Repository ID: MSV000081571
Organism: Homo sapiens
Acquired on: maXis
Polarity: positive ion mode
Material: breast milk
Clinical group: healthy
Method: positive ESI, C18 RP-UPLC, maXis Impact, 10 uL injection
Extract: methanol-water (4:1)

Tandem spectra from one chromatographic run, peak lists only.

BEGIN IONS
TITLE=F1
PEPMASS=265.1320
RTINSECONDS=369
111.9841 3
137.0203 3
141.0529 3
146.9968 3
179.0609 3
181.0442 3
185.0723 3
211.1027 26
212.0976 3
229.1099 50
230.1283 4
247.1234 84
248.0904 3
248.1283 15
249.1262 4
260.9233 3
265.1317 100
END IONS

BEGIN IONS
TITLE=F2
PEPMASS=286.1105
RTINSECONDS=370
84.9615 3
101.9367 3
111.0098 4
123.9725 4
149.0188 4
156.9769 3
178.9850 4
179.0544 4
211.1009 14
229.1102 23
230.1183 3
241.0714 4
247.1229 58
248.1264 11
249.1329 3
265.1326 100
266.1487 3
283.1450 12
END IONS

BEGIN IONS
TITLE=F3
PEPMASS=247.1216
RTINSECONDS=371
85.0178 11
133.0113 12
134.0659 10
141.0283 10
142.0014 14
151.0431 10
165.0067 8
173.0629 10
177.1020 9
182.9956 8
190.9622 9
195.1184 9
204.9931 8
211.1064 28
229.1093 29
243.0504 9
245.1214 15
247.1193 100
END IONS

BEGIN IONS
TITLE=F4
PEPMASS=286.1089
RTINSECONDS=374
128.0617 6
134.9733 5
149.0110 9
151.0466 7
174.9879 14
195.1239 6
211.1011 24
229.1104 25
240.0944 5
240.2869 5
247.1210 61
247.1795 6
248.1306 11
256.0183 5
263.1047 7
265.1337 100
266.1342 6
283.1417 6
END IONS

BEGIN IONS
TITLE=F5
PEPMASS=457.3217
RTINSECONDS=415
239.1312 12
257.1420 22
258.1479 3
275.1527 100
276.1563 12
277.1851 4
293.1633 35
294.1676 5
END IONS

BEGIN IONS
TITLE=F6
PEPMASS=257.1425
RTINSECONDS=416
106.0373 22
131.0820 26
133.0667 19
163.0247 18
180.0056 25
187.0163 18
199.0924 22
205.0836 22
231.0968 28
239.1322 57
240.0893 19
257.1451 100
END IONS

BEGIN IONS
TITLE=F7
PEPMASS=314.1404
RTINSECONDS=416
136.9536 5
149.0570 7
151.0180 4
162.9690 4
207.0859 4
239.1315 13
240.1387 5
251.0678 4
253.0917 5
257.1452 23
269.0785 6
271.0981 14
273.1102 4
275.1525 100
276.1548 6
291.1245 10
293.1635 33
309.1306 5
END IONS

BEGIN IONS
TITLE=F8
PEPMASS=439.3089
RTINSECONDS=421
239.1324 16
257.1432 23
275.1527 100
276.1574 16
293.1638 50
294.1679 8
311.1747 6
END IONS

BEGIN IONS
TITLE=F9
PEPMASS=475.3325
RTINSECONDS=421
239.1322 13
257.1420 21
275.1527 100
276.1577 9
293.1658 36
294.1659 7
311.1745 7
END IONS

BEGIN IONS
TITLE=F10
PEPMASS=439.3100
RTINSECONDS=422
201.1828 4
239.1310 19
257.1415 20
258.1443 7
275.1534 100
276.1552 17
293.1617 29
294.1672 4
END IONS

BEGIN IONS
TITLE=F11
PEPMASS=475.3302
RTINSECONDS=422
239.1308 8
257.1434 21
258.1470 5
275.1520 100
276.1565 10
293.1639 30
294.1697 7
END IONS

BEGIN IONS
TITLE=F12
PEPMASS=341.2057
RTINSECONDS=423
116.9727 11
130.9990 7
132.9952 6
142.9995 9
145.0636 7
148.9606 17
151.0061 7
174.9871 21
177.0078 15
192.9973 6
239.1294 10
257.1446 19
275.1523 100
276.1583 12
293.1638 44
302.9885 6
339.2390 7
341.2077 27
END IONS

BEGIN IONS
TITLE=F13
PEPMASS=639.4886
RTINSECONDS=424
239.1415 5
257.1446 18
275.1519 100
276.1718 7
277.1596 4
278.1859 4
293.1640 37
294.1718 3
311.1757 6
341.2062 20
342.2097 7
457.3224 9
END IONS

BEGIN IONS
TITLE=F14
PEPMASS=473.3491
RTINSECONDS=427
112.0279 45
121.0325 9
131.0011 17
149.0116 16
167.0222 18
217.1269 53
223.0486 100
224.0515 9
267.1653 13
285.1762 17
303.1835 52
304.1863 8
321.1937 11
322.2267 23
322.7286 7
359.2102 37
360.2107 8
377.2221 29
END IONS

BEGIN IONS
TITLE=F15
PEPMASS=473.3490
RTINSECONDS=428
109.0999 6
112.0281 60
121.0355 9
131.0008 15
149.0118 19
167.0236 23
217.1282 47
223.0486 100
267.1628 12
285.1744 15
303.1850 56
304.1874 12
321.1962 11
322.2243 20
322.7246 9
359.2093 27
377.2209 22
378.2296 8
END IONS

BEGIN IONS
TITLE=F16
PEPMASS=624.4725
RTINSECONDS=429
112.0278 10
217.1271 35
223.0491 12
303.1831 5
322.2260 32
322.7289 11
323.2272 3
325.2352 81
326.2393 6
359.2106 6
377.2218 5
475.9951 3
477.9936 4
540.0046 12
558.0145 5
622.0286 100
END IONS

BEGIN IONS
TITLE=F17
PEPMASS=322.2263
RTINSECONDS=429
90.0173 4
112.0290 20
113.0289 6
131.0029 36
149.0115 17
150.0152 4
152.0126 6
167.0239 22
168.0275 6
223.0471 46
225.0513 5
267.1631 15
268.1647 10
285.1752 30
286.2002 5
287.1788 6
303.1858 100
304.1906 18
END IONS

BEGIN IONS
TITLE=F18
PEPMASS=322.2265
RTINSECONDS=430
100.9932 7
112.0281 13
131.0017 22
147.1142 10
149.0114 18
167.0210 43
185.0326 11
223.0467 41
224.0496 6
267.1629 15
268.1648 9
275.1488 6
285.1750 33
286.1714 8
297.1127 7
301.1697 7
303.1831 100
304.1908 19
END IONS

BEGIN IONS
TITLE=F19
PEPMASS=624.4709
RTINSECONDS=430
217.1265 6
322.2253 6
325.2347 33
393.9709 5
455.9882 4
475.9920 4
477.9883 4
540.0055 13
558.0142 4
622.0291 100
END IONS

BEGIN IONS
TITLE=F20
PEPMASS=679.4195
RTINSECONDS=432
167.0237 6
267.1632 14
285.1744 36
303.1844 100
304.1853 22
321.1951 19
322.2008 8
341.2019 20
359.2109 50
360.2192 9
375.2517 17
376.2560 5
377.1736 11
377.2205 12
395.1893 10
552.4120 6
569.4133 24
587.4134 7
END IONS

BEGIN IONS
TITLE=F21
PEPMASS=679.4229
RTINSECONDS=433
267.1642 17
285.1755 19
303.1849 100
304.1880 15
321.1949 15
341.1993 14
359.2103 33
360.2132 5
375.2531 16
376.2534 5
377.1754 4
377.2217 11
395.1874 5
551.3961 7
569.4076 20
570.4083 6
587.4136 4
643.4494 4
END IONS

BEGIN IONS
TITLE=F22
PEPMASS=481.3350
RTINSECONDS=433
164.9840 48
168.9816 15
191.0031 23
203.0074 15
211.2084 17
221.0087 15
239.0206 19
241.0205 23
283.1341 17
285.2437 67
299.1428 17
301.1504 16
303.1836 21
319.1571 30
337.1636 23
374.1840 21
375.1818 100
377.1819 32
END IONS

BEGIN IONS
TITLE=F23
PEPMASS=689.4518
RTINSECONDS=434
149.0146 3
267.1631 10
285.1765 21
303.1838 100
304.1886 10
321.1921 16
341.2005 16
359.2118 29
360.2097 4
377.2180 5
387.2067 43
388.2094 11
405.2142 13
406.2220 5
551.3986 3
569.4052 11
570.4105 5
587.4217 3
END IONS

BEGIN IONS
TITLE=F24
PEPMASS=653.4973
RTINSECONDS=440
323.2514 3
325.2344 100
326.2430 15
335.2317 8
335.7369 3
351.2500 81
352.2545 12
353.2537 5
END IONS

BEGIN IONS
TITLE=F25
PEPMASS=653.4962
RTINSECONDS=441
134.9249 3
282.9586 3
301.1793 3
311.1902 4
315.1581 6
325.2358 97
326.2387 18
350.2347 5
351.2505 100
352.2518 25
358.2870 3
387.2121 3
581.0234 5
END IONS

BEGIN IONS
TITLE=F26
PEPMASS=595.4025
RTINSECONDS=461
317.1786 92
318.1811 14
335.1891 100
336.1940 19
END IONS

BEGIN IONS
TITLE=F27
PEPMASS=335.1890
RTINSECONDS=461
116.9849 11
140.9835 34
143.0004 13
149.0066 19
153.9952 18
170.9943 13
174.9910 21
176.9844 18
183.0338 11
186.9844 12
189.0047 14
203.0182 11
225.0396 12
281.0998 13
317.1783 96
318.1820 19
333.1490 33
335.1889 100
END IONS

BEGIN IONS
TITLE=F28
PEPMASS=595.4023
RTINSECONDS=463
317.1791 74
318.1820 19
335.1894 100
336.1951 17
337.1944 4
353.2001 4
END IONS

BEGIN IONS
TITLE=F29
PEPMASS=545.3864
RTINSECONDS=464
317.1798 93
317.2362 4
318.1861 25
335.1904 100
336.1939 21
337.1927 5
337.2177 3
353.1990 5
358.2048 4
END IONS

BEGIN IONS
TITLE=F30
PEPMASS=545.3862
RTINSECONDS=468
125.0958 4
135.1175 6
176.9942 3
187.1438 3
189.0155 3
219.0094 5
317.1794 75
318.1850 12
319.2054 3
335.1893 100
336.1909 31
337.1825 7
344.7066 3
387.2320 4
397.0703 4
407.2983 3
522.1557 3
528.4759 7
END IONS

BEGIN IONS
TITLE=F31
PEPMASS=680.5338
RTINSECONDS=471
112.0282 7
223.0486 5
231.1424 22
350.2575 26
350.7592 12
351.2611 3
353.2656 100
354.2696 9
387.2402 4
END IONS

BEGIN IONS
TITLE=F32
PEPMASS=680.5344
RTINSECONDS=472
112.0277 5
223.0494 5
231.1426 18
350.2576 21
350.7593 8
353.2661 100
354.2688 9
387.2423 3
END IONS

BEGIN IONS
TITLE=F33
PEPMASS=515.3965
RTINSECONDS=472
95.0876 10
112.0293 71
114.0263 14
121.0340 15
130.9984 10
167.0233 30
223.0494 100
224.0535 10
231.1414 70
295.1945 16
313.2068 26
331.2148 59
349.2284 21
350.2551 73
350.7647 16
387.2405 43
388.2387 12
405.2511 35
END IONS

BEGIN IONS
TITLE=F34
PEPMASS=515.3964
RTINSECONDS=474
112.0269 37
121.0318 18
131.0022 14
149.0093 20
167.0238 35
183.0518 10
185.1197 9
223.0480 85
224.0503 15
231.1416 100
295.1925 16
313.2101 34
331.2158 80
349.2191 19
350.2561 36
387.2430 39
388.2530 10
405.2485 20
END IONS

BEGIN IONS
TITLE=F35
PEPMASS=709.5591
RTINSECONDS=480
353.2661 100
354.2701 18
355.2737 3
363.2646 4
379.2820 83
380.2860 21
END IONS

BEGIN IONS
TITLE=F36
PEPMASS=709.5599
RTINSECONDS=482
184.0759 6
343.2014 8
344.1866 4
353.2672 94
354.2739 20
361.2161 3
379.2820 100
380.2833 15
381.2832 5
END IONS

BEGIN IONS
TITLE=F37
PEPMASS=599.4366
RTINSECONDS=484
319.1946 28
320.1996 3
337.2047 100
338.2088 19
355.2151 17
END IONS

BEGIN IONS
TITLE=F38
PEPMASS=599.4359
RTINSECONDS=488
319.1976 21
320.1997 6
337.2050 100
338.2088 21
355.2151 17
356.2207 6
END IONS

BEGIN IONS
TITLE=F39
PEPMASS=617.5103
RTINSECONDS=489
189.0057 15
203.0194 9
212.0617 6
225.0399 14
241.0512 8
313.2716 6
334.1673 19
335.1691 72
336.1696 28
337.1694 54
338.1689 13
339.1695 10
352.1838 15
475.9973 7
477.9855 29
540.0048 15
558.0228 12
617.5132 100
END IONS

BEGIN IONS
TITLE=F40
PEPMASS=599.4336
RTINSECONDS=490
319.1951 25
320.1986 5
321.2327 3
337.2059 100
338.2086 18
355.2147 22
356.2213 3
END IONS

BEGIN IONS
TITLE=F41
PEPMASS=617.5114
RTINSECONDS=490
189.0093 13
215.0357 11
225.0400 22
239.0563 16
255.0661 11
313.2805 10
334.1665 35
335.1647 96
336.1735 15
337.1664 47
339.1675 26
353.1749 27
393.9788 11
413.9741 12
475.9874 16
477.9804 15
540.0050 39
617.5114 100
END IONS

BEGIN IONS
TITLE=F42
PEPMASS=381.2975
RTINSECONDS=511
131.0000 32
140.9850 22
143.0004 21
145.0132 23
153.0199 24
157.0162 25
161.0128 21
170.9958 49
174.9889 47
176.9859 33
181.0517 36
185.0107 70
189.0050 100
191.0022 31
199.0261 47
201.0243 24
203.0206 46
205.0171 26
END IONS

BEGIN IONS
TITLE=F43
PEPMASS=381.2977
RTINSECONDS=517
131.0018 33
142.9959 34
153.0199 30
157.0127 29
161.0080 22
167.0123 21
167.0384 34
170.9948 43
173.0233 20
174.9892 82
176.9857 18
181.0532 38
185.0076 79
187.0098 30
189.0036 100
191.0013 23
199.0314 21
203.0175 22
END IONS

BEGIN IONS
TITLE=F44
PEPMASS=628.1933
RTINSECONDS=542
167.0574 13
223.0631 61
225.0432 22
266.9987 11
281.0475 12
285.0115 36
286.0078 14
287.0092 8
299.0617 51
300.0607 12
303.0194 15
355.0706 100
356.0714 35
357.0631 16
359.0270 24
360.0310 10
371.0975 14
445.1148 7
END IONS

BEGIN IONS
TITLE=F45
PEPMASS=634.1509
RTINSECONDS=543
139.0751 13
170.9597 10
268.9998 11
283.0434 10
285.0058 12
288.0069 16
301.0634 9
302.0652 12
339.2867 9
356.0735 15
357.0634 17
358.0629 14
363.0242 9
364.8298 11
374.1082 10
433.0848 11
535.0043 10
634.1549 100
END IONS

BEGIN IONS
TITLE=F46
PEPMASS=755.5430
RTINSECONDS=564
117.0910 5
123.1272 3
124.9999 5
175.1350 3
184.0743 100
185.0758 4
255.1675 4
331.2050 3
389.2449 3
447.2911 5
506.3407 5
617.5158 13
618.5051 6
621.4493 3
622.4268 4
737.5058 3
END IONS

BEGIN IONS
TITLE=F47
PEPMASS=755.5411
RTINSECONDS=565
86.1050 3
175.1315 4
184.0737 100
291.2166 3
331.2080 3
349.2592 5
372.2484 5
389.2483 7
442.2078 3
505.3341 6
551.9474 3
563.3745 5
617.5100 7
621.4145 4
679.4594 7
680.4578 4
737.5286 4
END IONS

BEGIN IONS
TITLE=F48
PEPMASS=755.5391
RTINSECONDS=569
124.9990 4
131.0881 4
184.0735 100
184.1149 4
184.1810 4
203.1813 7
273.1704 4
308.3060 7
345.0263 4
361.2716 6
393.3355 4
416.2615 4
505.3367 12
561.3723 6
563.3650 7
617.5100 11
618.5036 4
679.4606 8
END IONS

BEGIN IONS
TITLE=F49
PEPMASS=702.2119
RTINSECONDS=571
167.0551 16
184.0720 29
223.0626 51
225.0439 32
281.0505 17
285.0080 34
299.0603 67
300.0619 14
303.0183 13
341.0202 16
342.0192 14
355.0695 100
356.0719 47
357.0659 17
359.0305 56
371.1051 20
373.0800 15
429.0859 32
END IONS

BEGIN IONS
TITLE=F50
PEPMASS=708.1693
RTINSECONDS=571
184.0742 22
223.0645 14
225.0426 6
284.0470 7
299.0651 16
300.0656 11
301.0585 11
302.0590 7
303.0657 8
356.0719 12
357.0671 13
358.0735 20
359.0331 9
361.0229 13
362.0210 7
430.0851 13
431.0872 7
708.1700 100
END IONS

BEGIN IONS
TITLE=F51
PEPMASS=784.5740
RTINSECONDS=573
175.1309 5
184.0724 100
185.0755 5
313.1965 4
389.2477 5
506.3444 4
603.5433 8
617.5183 7
621.4022 4
679.4623 5
737.4952 4
END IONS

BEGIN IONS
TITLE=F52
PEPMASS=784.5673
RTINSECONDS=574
117.0902 4
175.1315 5
184.0738 100
291.2087 4
331.2116 3
389.2500 7
447.2953 8
448.2996 5
505.3374 6
603.5409 8
617.5200 7
618.5135 3
621.4167 5
679.4650 3
END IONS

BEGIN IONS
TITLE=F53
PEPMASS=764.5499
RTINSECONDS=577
115.0750 5
125.0002 8
158.1236 5
164.0080 6
175.1342 15
176.9944 5
184.0733 100
185.0754 18
205.9823 6
291.0286 7
309.2342 5
349.2812 6
368.2561 6
577.5224 5
578.5317 6
603.5319 7
625.5157 8
762.6129 7
END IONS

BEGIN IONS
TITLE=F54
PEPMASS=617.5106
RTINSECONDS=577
117.0566 16
160.9797 10
175.1136 10
252.9408 11
292.9399 12
352.9516 11
373.9673 19
393.9666 21
395.9694 14
413.9714 11
415.9678 17
455.9875 15
457.9756 16
476.0107 23
477.9983 30
540.0047 100
558.0146 82
617.5039 46
END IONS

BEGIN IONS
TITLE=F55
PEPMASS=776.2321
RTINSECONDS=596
223.0623 33
225.0396 9
281.0500 12
285.0128 17
297.0850 10
299.0609 45
300.0626 13
301.0581 10
355.0693 100
356.0692 34
357.0648 16
359.0270 38
360.0286 15
371.1012 25
372.1011 12
429.0875 30
430.0889 9
445.1165 12
END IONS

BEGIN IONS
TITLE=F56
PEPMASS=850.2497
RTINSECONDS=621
167.0566 12
223.0650 23
281.0524 12
285.0087 19
297.0811 10
299.0592 39
300.0649 9
303.0253 10
355.0699 100
356.0685 39
357.0654 24
359.0278 33
360.0272 12
371.1012 35
372.1027 10
373.0821 14
429.0872 20
445.1191 12
END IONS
